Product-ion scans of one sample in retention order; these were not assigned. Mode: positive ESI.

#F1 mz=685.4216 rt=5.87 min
227.131 19
228.112 18
239.148 25
249.131 19
253.163 19
267.165 22
336.988 22
361.218 21
365.166 23
383.329 20
409.228 20
431.167 19
479.246 18
526.768 19
650.451 20
672.423 21
677.728 23
685.426 100

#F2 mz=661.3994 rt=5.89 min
95.049 48
127.114 45
152.120 49
161.129 47
183.126 54
221.045 50
223.170 45
226.173 43
351.122 52
353.257 66
361.278 48
439.304 45
487.336 55
629.347 54
643.440 50
658.380 46
659.343 84
661.409 100

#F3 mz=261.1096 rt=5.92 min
87.042 52
101.059 44
124.083 34
153.009 40
169.091 50
180.013 31
183.102 45
189.123 32
225.140 34
249.106 58
259.098 38
261.110 100

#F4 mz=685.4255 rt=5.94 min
99.042 27
123.084 22
171.027 25
184.082 29
197.112 22
217.132 23
241.181 22
377.231 27
383.216 23
387.302 41
455.222 24
467.232 25
502.368 26
591.424 30
669.416 26
683.359 31
683.475 34
685.427 100

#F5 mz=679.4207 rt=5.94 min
155.139 26
203.987 26
367.262 26
485.284 24
491.304 41
514.475 28
515.311 31
527.284 26
547.264 28
549.265 25
595.458 30
609.423 28
630.330 26
659.447 30
664.426 26
677.211 27
677.379 70
679.414 100

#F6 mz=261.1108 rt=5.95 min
203.031 100
214.200 70
221.196 58
222.048 78
223.767 19
229.104 73
238.134 34
242.724 80

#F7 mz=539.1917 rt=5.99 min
127.111 35
143.112 40
167.072 30
190.114 33
195.141 28
233.084 30
243.118 28
277.152 25
291.234 26
319.239 24
379.191 27
386.234 27
476.725 28
483.259 25
503.388 27
528.997 33
537.334 57
539.190 100

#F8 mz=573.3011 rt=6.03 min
99.046 12
121.103 14
152.115 12
201.115 14
211.144 13
295.227 14
313.272 100
314.278 29
385.258 13
391.893 13
495.785 14
519.329 13
537.332 14
543.846 15
547.329 16
555.294 14
570.366 17
571.379 19

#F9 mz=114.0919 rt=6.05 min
113.069 15
113.101 16
114.092 100

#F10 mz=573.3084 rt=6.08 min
109.106 27
123.122 18
127.078 18
131.085 15
155.018 16
189.112 17
193.086 16
227.119 18
313.274 100
314.283 17
314.325 17
325.794 15
337.192 16
367.239 18
393.234 19
555.284 27
556.286 23
571.355 15

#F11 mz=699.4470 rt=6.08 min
140.067 29
149.122 33
155.102 38
231.052 30
235.211 30
357.304 33
387.255 32
424.284 29
451.315 30
493.288 50
522.397 32
619.382 29
649.374 36
660.383 37
696.439 29
697.386 31
697.437 100
699.451 96

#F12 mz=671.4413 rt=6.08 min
123.082 85
140.065 81
173.127 89
225.128 78
243.140 96
245.143 83
281.188 83
311.224 83
327.188 86
357.144 100
365.120 83
416.154 86
470.081 78
511.301 81
535.708 86
557.262 81
605.371 90
638.427 88

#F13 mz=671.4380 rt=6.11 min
111.085 66
113.072 57
149.059 64
173.133 58
191.151 68
197.123 64
233.124 56
240.117 61
268.220 63
278.226 59
311.052 70
311.207 89
363.185 57
379.679 55
508.334 59
549.279 58
655.379 61
669.435 100

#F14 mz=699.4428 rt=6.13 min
157.091 16
163.077 73
169.104 15
170.124 17
171.123 16
187.109 17
335.027 19
343.154 40
366.136 15
413.263 17
512.343 23
542.285 18
545.372 15
645.534 16
661.446 15
681.422 21
697.449 19
699.438 100

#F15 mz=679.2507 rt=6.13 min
140.072 17
175.076 27
178.055 19
225.146 20
227.137 21
229.161 19
241.163 18
241.200 17
243.120 19
295.221 18
337.105 100
343.180 21
351.192 18
364.729 21
365.137 41
491.673 19
675.417 18
676.382 20

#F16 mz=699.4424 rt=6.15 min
85.103 9
105.034 9
107.081 8
108.094 10
163.075 20
187.108 9
189.093 9
228.199 8
289.216 9
295.224 9
299.138 8
343.158 10
373.241 10
431.200 8
513.335 10
649.728 8
697.432 10
699.439 100

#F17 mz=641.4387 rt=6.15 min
121.101 76
137.135 98
140.069 77
175.144 79
183.127 53
185.130 58
225.095 53
314.042 53
319.204 56
323.236 53
365.141 71
366.139 64
410.282 63
549.340 51
605.413 58
623.434 67
639.399 57
641.438 100

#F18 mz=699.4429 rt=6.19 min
87.081 9
161.093 9
167.103 13
193.130 8
233.157 10
309.766 9
336.247 8
361.244 8
412.209 9
434.335 8
511.343 10
583.411 11
662.388 8
695.416 11
696.457 10
697.356 16
697.431 14
699.441 100

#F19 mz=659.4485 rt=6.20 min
127.075 25
171.116 25
179.118 28
183.116 25
317.207 34
319.236 30
335.180 41
371.335 29
398.223 27
421.247 25
435.329 39
453.343 26
485.319 53
603.414 29
605.423 42
623.432 100
641.430 33
657.390 30

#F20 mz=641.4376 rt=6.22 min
119.086 58
145.102 58
251.197 58
267.182 100
277.265 64
281.192 84
293.144 63
313.103 69
435.326 90
466.416 59
505.293 77
590.274 68
605.407 65
607.266 65
623.427 60
639.381 63
639.466 71
641.438 69

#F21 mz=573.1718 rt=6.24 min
85.107 8
97.103 11
127.078 9
193.091 12
225.125 11
289.030 9
331.285 9
339.218 9
341.231 9
359.154 9
365.135 20
366.132 15
368.677 10
381.114 9
398.219 10
433.263 12
519.370 9
573.172 100

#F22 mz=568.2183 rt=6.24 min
105.036 45
109.105 38
149.060 100
149.082 31
193.088 52
193.136 39
211.067 36
212.212 31
231.128 34
233.072 33
234.175 33
273.103 35
275.196 32
337.108 34
341.096 32
383.228 39
409.240 32
447.258 31

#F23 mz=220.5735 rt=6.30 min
105.034 100
133.100 20
141.003 20
162.208 6
163.079 31
177.009 6
189.005 14
197.012 12
209.066 38
215.023 20
215.083 7
215.203 5
215.827 10
218.067 31
219.072 17

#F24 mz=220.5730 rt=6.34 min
105.032 39
128.963 42
184.002 36
203.928 4
209.061 74
209.107 38
215.023 100
218.073 54
218.223 9
219.064 45

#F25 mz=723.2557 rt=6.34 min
167.116 16
201.048 14
203.085 11
241.141 18
247.205 11
305.207 12
313.223 13
343.224 17
365.136 39
366.149 17
375.253 11
376.691 13
381.110 100
381.704 13
382.112 41
512.295 12
552.266 12
685.422 14

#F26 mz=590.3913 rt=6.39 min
89.058 46
89.077 51
121.061 61
133.087 100
137.142 46
155.106 44
177.113 67
199.132 53
226.117 48
239.146 64
243.152 45
289.693 44
327.289 45
340.218 44
366.219 50
375.229 47
437.739 44
588.319 55

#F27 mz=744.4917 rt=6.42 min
133.087 48
147.082 24
215.141 23
221.146 29
247.208 51
249.112 32
291.237 22
415.227 25
451.234 30
715.388 23
727.568 24
728.459 22
735.986 42
736.136 23
736.472 26
741.385 38
741.448 34
744.486 100

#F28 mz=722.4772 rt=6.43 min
95.014 25
95.051 27
133.086 79
147.078 38
163.080 22
166.095 52
177.113 33
210.118 24
231.181 23
247.205 38
249.150 24
276.164 22
291.230 33
377.231 23
452.228 27
661.892 27
714.474 23
722.475 100

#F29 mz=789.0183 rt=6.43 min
89.060 39
90.880 48
133.089 47
158.120 37
162.071 36
174.099 38
221.137 37
226.955 36
227.127 37
265.165 36
320.858 50
330.729 36
387.230 40
450.176 41
608.305 36
753.449 41
772.360 37
789.022 100

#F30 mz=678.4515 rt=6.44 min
91.057 38
133.088 60
184.088 37
199.127 45
247.203 83
256.174 35
273.248 34
278.180 35
291.233 49
339.723 35
340.233 41
351.241 45
365.139 67
381.213 39
640.418 52
670.444 82
672.414 85
678.451 100

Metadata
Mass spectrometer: maXis
Method: C18 positive ESI, maXis Q-TOF
Run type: blank
Study: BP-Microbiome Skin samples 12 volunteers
